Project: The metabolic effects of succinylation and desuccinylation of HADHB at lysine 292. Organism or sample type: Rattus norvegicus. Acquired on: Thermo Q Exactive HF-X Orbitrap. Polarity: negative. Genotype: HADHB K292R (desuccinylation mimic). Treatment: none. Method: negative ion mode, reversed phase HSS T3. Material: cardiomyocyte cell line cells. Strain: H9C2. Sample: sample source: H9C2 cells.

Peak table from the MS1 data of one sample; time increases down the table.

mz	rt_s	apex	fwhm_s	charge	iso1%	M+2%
809.519	396	1.1e6	4	-	-	-
194.988	396	6.0e5	6	-	-	-
476.278	396	3.9e6	8	1	27	-
174.015	396	1.4e6	15	-	-	-
680.585	396	1.0e6	3	-	-	-
335.295	397	1.9e6	17	-	-	-
275.164	397	1.6e6	3	-	-	-
626.344	397	1.3e6	4	-	-	-
413.229	397	1.2e6	17	-	-	-
857.519	397	1.1e6	30	-	-	-
125.068	397	7.0e5	7	-	-	-
475.315	398	3.0e6	5	-	-	-
578.344	398	2.6e6	10	-	-	-
315.255	398	2.1e6	29	-	-	-
551.298	398	1.0e6	5	-	-	-
109.087	398	5.0e6	6	-	-	-
437.270	398	3.9e6	7	-	-	-
872.678	398	3.6e6	4	-	-	-
109.334	398	3.5e6	5	-	-	-
469.293	398	2.9e6	31	-	-	-
97.075	398	2.3e6	4	-	-	-
109.338	398	2.2e6	5	-	-	-
97.187	398	2.1e6	4	-	-	-
433.954	398	1.3e6	4	-	-	-
137.891	398	1.3e6	21	-	-	-
433.317	399	3.8e6	6	-	-	-
183.138	399	2.7e6	9	-	-	-
521.352	399	1.5e6	5	-	-	-
392.347	399	1.5e6	4	-	-	-
132.899	399	1.4e6	22	-	-	-
743.539	399	7.9e5	15	-	-	-
349.055	400	2.9e6	4	-	-	-
211.080	400	1.2e6	16	-	-	-
229.144	400	1.1e6	10	-	-	-
229.181	401	2.2e6	13	-	-	-
434.321	401	2.0e6	8	-	-	-
116.971	401	1.4e6	4	-	-	-
351.052	401	1.4e6	3	-	-	-
136.862	401	1.0e6	8	-	-	-
94.980	401	3.4e6	7	-	-	-
791.565	401	2.6e6	17	-	-	-
92.021	401	1.2e6	4	-	-	-
309.206	401	1.2e6	19	-	-	-
793.575	401	1.2e6	10	-	-	-
447.064	401	9.7e5	11	-	-	-
464.278	401	9.0e5	12	-	-	-
326.110	401	8.4e5	10	-	-	-
752.544	401	7.6e5	8	-	-	-
257.176	402	3.4e6	8	-	-	-
277.144	402	2.4e6	7	-	-	-
838.693	402	2.2e6	4	-	-	-
87.044	402	2.2e6	7	-	-	-
222.076	402	1.5e6	6	-	-	-
239.164	402	7.9e5	8	-	-	-
524.297	403	3.7e6	10	-	-	-
422.267	403	1.5e6	4	-	-	-
433.065	403	1.1e6	4	-	-	-
820.597	403	9.9e5	7	-	-	-
628.359	403	9.3e5	4	-	-	-
830.593	403	7.6e5	6	-	-	-
362.237	403	7.1e5	4	-	-	-
101.060	403	5.7e5	5	-	-	-
241.056	403	5.6e5	7	-	-	-
788.536	404	1.3e6	14	-	-	-
765.542	404	1.3e6	13	-	-	-
767.536	404	1.2e6	6	-	-	-
866.594	404	1.2e6	12	-	-	-
223.097	404	1.1e6	4	-	-	-
698.506	404	9.0e5	7	-	-	-
401.345	404	9.0e5	4	-	-	-
841.570	404	8.7e5	4	-	-	-
417.376	404	8.2e5	4	-	-	-
824.574	404	7.6e5	6	-	-	-
241.216	404	7.4e5	8	-	-	-
769.502	404	6.9e5	7	-	-	-
103.039	404	5.3e5	9	-	-	-
762.592	404	2.8e6	6	-	-	-
237.148	404	1.2e6	6	-	-	-
778.564	404	9.1e5	9	-	-	-
113.023	404	8.8e5	24	-	-	-
173.081	404	6.6e5	12	-	-	-
483.308	404	5.8e5	5	-	-	-
325.132	404	5.0e5	4	-	-	-
116.070	404	4.1e5	5	-	-	-
299.222	405	3.6e6	7	1	17	-
263.165	405	1.2e6	7	-	-	-
343.168	405	1.0e6	4	-	-	-
247.218	405	8.5e5	3	-	-	-
297.206	405	8.0e5	10	-	-	-
700.522	405	6.6e5	5	-	-	-
313.202	405	6.1e5	4	-	-	-
231.138	405	5.4e5	4	-	-	-
171.129	405	5.2e5	3	-	-	-
235.169	405	4.9e5	3	-	-	-
336.299	405	4.6e5	4	-	-	-
510.496	406	3.1e6	5	-	-	-
511.501	406	2.0e6	5	-	-	-
509.488	406	1.8e6	7	-	-	-
560.486	406	1.2e6	5	-	-	-
90.027	406	9.0e5	17	-	-	-
581.515	406	8.5e5	3	-	-	-
561.491	406	7.6e5	5	-	-	-
357.078	406	6.3e5	7	-	-	-
714.501	406	6.2e5	5	-	-	-
257.212	406	6.1e5	8	-	-	-
738.504	406	5.5e5	4	-	-	-
388.153	407	4.6e6	5	1	25	-
582.518	407	3.2e6	5	-	-	-
269.121	407	7.3e5	7	-	-	-
559.483	407	6.0e5	4	-	-	-
190.948	407	4.8e5	7	-	-	-
152.034	407	4.1e5	5	-	-	-
494.252	407	1.0e6	16	-	-	-
449.046	407	9.1e5	11	-	-	-
327.218	407	6.7e5	5	-	-	-
835.536	407	6.6e5	4	-	-	-
323.186	407	5.1e5	4	-	-	-
173.045	407	4.9e5	5	-	-	-
502.294	408	3.4e6	10	1	41	-
365.267	408	1.2e6	10	-	-	-
273.134	408	7.3e5	4	-	-	-
253.181	408	5.7e5	6	-	-	-
109.040	409	2.6e6	4	-	-	-
133.050	409	1.7e6	7	-	-	-
97.040	409	1.6e6	19	-	-	-
776.548	409	1.5e6	9	-	-	-
102.019	409	1.2e6	25	-	-	-
337.132	409	9.2e5	3	-	-	-
243.010	409	9.0e5	28	-	-	-
107.024	409	8.7e5	4	-	-	-
306.076	409	6.4e5	7	-	-	-
85.003	409	6.3e5	7	-	-	-
226.996	409	5.3e5	6	-	-	-
197.154	410	2.4e6	11	-	-	-
431.031	410	2.1e6	9	1	39	-
329.269	410	9.6e5	14	-	-	-
147.029	410	7.8e5	8	-	-	-
448.280	410	7.5e5	5	-	-	-
95.024	410	7.2e5	10	-	-	-
155.001	410	6.9e5	13	-	-	-
287.223	410	5.7e5	7	-	-	-
215.165	410	2.3e6	6	-	-	-
220.170	410	1.2e6	5	-	-	-
159.066	410	9.9e5	7	-	-	-
737.536	410	9.0e5	14	-	-	-
209.154	410	7.7e5	8	-	-	-
777.562	410	6.9e5	8	-	-	-
113.034	410	6.7e5	22	-	-	-
599.065	410	6.6e5	7	-	-	-
125.035	410	6.1e5	8	-	-	-
144.029	410	5.2e5	8	-	-	-
393.336	411	2.2e6	9	1	31	-
241.038	411	2.1e6	4	-	-	-
505.426	411	1.4e6	3	-	-	-
765.530	411	9.4e5	7	-	-	-
142.019	411	5.2e5	9	-	-	-
199.133	411	4.9e5	7	-	-	-
301.016	412	4.2e6	11	-	-	-
541.082	412	2.9e6	9	1	51	33
247.187	412	2.5e6	4	-	-	-
567.533	412	2.2e6	7	1	43	-
371.064	412	1.6e6	10	1	39	-
471.439	412	1.6e6	4	-	-	-
376.038	412	1.5e6	7	-	-	-
327.254	412	1.5e6	4	-	-	-
568.265	412	9.8e5	13	-	-	-
194.988	412	7.7e5	31	-	-	-
717.525	412	7.2e5	20	-	-	-
167.020	412	6.6e5	5	-	-	-
395.285	412	6.1e5	5	-	-	-
297.279	413	3.7e6	10	1	25	-
479.295	413	3.1e6	9	-	-	-
307.190	413	2.7e6	4	-	-	-
243.195	413	2.1e6	4	-	-	-
225.025	413	1.5e6	7	-	-	-
302.015	413	1.0e6	8	-	-	-
834.526	413	8.4e5	22	-	-	-
499.071	413	8.1e5	8	-	-	-
600.326	413	7.1e5	13	-	-	-
125.023	413	6.7e5	13	-	-	-
294.981	413	6.7e5	7	-	-	-
85.011	413	6.0e5	16	-	-	-
344.978	413	2.8e6	58	-	-	-
343.285	413	2.0e6	11	-	-	-
78.958	413	8.5e5	14	-	-	-
323.222	413	6.6e5	19	-	-	-
580.361	414	4.1e6	8	1	35	-
247.170	414	3.7e6	4	-	-	-
293.213	414	3.6e6	7	-	-	-
104.946	414	8.7e5	10	-	-	-
89.027	414	5.6e5	16	-	-	-
262.181	415	1.2e6	3	-	-	-
506.324	415	8.5e5	9	-	-	-
285.243	416	3.7e6	7	1	17	-
379.314	416	3.5e6	4	-	-	-
380.319	416	2.2e6	4	-	-	-
357.014	416	1.5e6	8	-	-	-
325.238	416	1.4e6	12	-	-	-
333.171	416	9.1e5	4	-	-	-
299.259	416	7.4e5	7	-	-	-
